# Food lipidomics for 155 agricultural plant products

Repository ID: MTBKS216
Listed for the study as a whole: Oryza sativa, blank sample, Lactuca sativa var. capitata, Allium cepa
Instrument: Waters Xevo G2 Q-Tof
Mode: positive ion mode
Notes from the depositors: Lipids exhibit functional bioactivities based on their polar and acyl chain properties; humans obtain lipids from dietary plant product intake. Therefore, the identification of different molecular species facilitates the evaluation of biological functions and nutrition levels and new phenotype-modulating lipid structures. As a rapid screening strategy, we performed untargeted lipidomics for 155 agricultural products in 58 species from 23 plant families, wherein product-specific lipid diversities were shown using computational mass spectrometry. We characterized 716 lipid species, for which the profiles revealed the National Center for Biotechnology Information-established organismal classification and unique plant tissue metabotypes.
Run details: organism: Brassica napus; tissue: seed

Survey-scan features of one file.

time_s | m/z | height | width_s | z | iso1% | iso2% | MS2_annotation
455 | 866.7201 | 1.4e4 | 6 | 1 | 65 | - | TG 52:7, C55H92O6 [M+NH4]+
455 | 1043.9002 | 2.2e3 | 8 | - | - | - |
455 | 981.8177 | 1.9e3 | 7 | 1 | 75 | - |
459 | 1044.9095 | 1.9e4 | 6 | 1 | 65 | 30 |
459 | 1049.8714 | 3.1e3 | 16 | 1 | 70 | - |
459 | 1019.8924 | 2.1e3 | 10 | - | - | - |
460 | 170.1286 | 3.4e3 | 58 | - | - | - |
460 | 892.7329 | 4.3e4 | 6 | 1 | 66 | 23 | TG 54:8, C57H94O6 [M+NH4]+
460 | 990.8587 | 3.5e3 | 6 | 1 | 70 | - |
460 | 1058.9095 | 2.3e3 | 5 | - | - | - |
460 | 1033.8904 | 1.9e3 | 13 | 1 | 47 | - |
462 | 1016.8777 | 2.0e4 | 5 | 1 | 64 | 24 |
462 | 947.8404 | 6.3e3 | 6 | - | - | - |
462 | 694.6106 | 5.4e3 | 7 | 1 | 54 | - |
462 | 784.7211 | 2.4e3 | 4 | - | - | - |
462 | 816.7020 | 2.2e3 | 9 | - | - | - |
463 | 966.8058 | 3.5e4 | 6 | 1 | 71 | 18 | C61H108NO7+
463 | 1007.8272 | 2.9e3 | 7 | 1 | 60 | - |
465 | 944.8221 | 2.0e4 | 7 | 1 | 66 | - |
465 | 1040.8779 | 4.2e3 | 12 | 1 | 77 | - |
466 | 1020.8981 | 3.4e3 | 6 | - | - | - |
468 | 970.8380 | 2.2e4 | 9 | 1 | 78 | - |
468 | 890.7792 | 2.8e3 | 14 | - | - | - |
468 | 399.3456 | 2.2e3 | 31 | - | - | - |
469 | 916.7917 | 2.9e4 | 8 | 1 | 65 | 28 |
469 | 842.7182 | 1.6e4 | 6 | 1 | 52 | 15 | C53H96NO6+
469 | 958.8208 | 3.3e3 | 6 | - | - | - |
469 | 392.2849 | 2.6e3 | 40 | 1 | 15 | - |
469 | 766.6880 | 2.5e3 | 8 | - | - | - |
470 | 957.8191 | 2.3e3 | 7 | - | - | - |
472 | 942.8070 | 3.4e4 | 7 | 1 | 65 | - |
472 | 1047.9265 | 1.3e4 | 7 | - | - | - |
472 | 708.6251 | 6.1e3 | 7 | 1 | 41 | - |
472 | 996.8580 | 4.6e3 | 11 | - | - | - |
472 | 983.8314 | 2.8e3 | 11 | - | - | - |
472 | 754.6867 | 2.3e3 | 11 | 1 | 34 | - |
474 | 868.7339 | 7.3e4 | 8 | 1 | 63 | 22 | TG 52:6, C55H94O6 [M+NH4]+
474 | 909.7630 | 4.9e3 | 9 | 1 | 59 | - |
474 | 1000.8765 | 4.2e3 | 14 | - | - | - |
474 | 792.7016 | 2.7e3 | 11 | 1 | 62 | - |
